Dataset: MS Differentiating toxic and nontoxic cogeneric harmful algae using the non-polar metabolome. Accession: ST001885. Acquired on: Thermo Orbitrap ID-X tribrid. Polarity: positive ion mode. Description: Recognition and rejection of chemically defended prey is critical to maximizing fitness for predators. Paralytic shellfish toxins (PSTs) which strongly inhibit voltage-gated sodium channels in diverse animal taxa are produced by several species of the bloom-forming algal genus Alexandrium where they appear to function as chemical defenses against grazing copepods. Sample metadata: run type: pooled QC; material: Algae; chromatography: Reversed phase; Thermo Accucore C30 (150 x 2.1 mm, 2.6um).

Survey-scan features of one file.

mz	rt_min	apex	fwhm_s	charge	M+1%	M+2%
706.526	2.85	7.4e5	6	-	-	-
784.573	2.86	1.8e6	6	1	48	-
1004.631	2.86	1.7e6	5	-	-	-
868.651	2.86	1.5e6	4	1	73	25
983.561	2.86	1.2e6	7	1	31	-
904.724	2.86	9.6e5	4	1	50	-
737.518	2.86	9.4e5	7	-	-	-
338.342	2.86	6.8e5	6	1	35	-
750.552	2.87	1.7e6	4	1	43	-
1750.036	2.87	9.1e5	5	-	-	-
173.449	2.87	9.0e5	5	-	-	-
742.477	2.87	7.0e5	6	-	-	-
827.542	2.87	6.8e5	2	-	-	-
849.628	2.87	5.7e5	5	-	-	-
589.425	2.87	5.4e5	3	-	-	-
333.242	2.88	3.1e6	4	1	25	-
688.536	2.88	2.3e6	3	1	50	-
769.489	2.88	1.7e6	4	1	56	-
866.672	2.88	1.6e6	5	1	85	21
856.593	2.88	1.4e6	4	1	52	-
1568.053	2.88	9.6e5	3	1	73	43
574.468	2.88	9.6e5	3	-	-	-
870.609	2.88	9.3e5	4	1	82	26
940.651	2.88	7.6e5	4	1	59	-
984.577	2.88	7.1e5	6	-	-	-
1378.971	2.88	6.6e5	3	-	-	-
988.663	2.88	5.4e5	5	-	-	-
623.536	2.88	5.3e5	6	1	59	-
848.588	2.88	5.3e5	4	-	-	-
736.515	2.89	1.7e6	7	-	-	-
340.357	2.89	1.6e6	4	1	32	-
1005.634	2.89	1.1e6	5	1	47	-
812.512	2.89	7.9e5	5	1	37	-
744.541	2.90	3.1e6	4	1	54	13
1751.039	2.90	9.5e5	5	1	52	-
905.574	2.90	7.9e5	4	1	66	-
635.467	2.90	7.8e5	4	-	-	-
697.522	2.90	5.4e5	3	-	-	-
1046.678	2.90	5.4e5	4	1	61	-
437.483	2.91	4.2e6	3	1	27	-
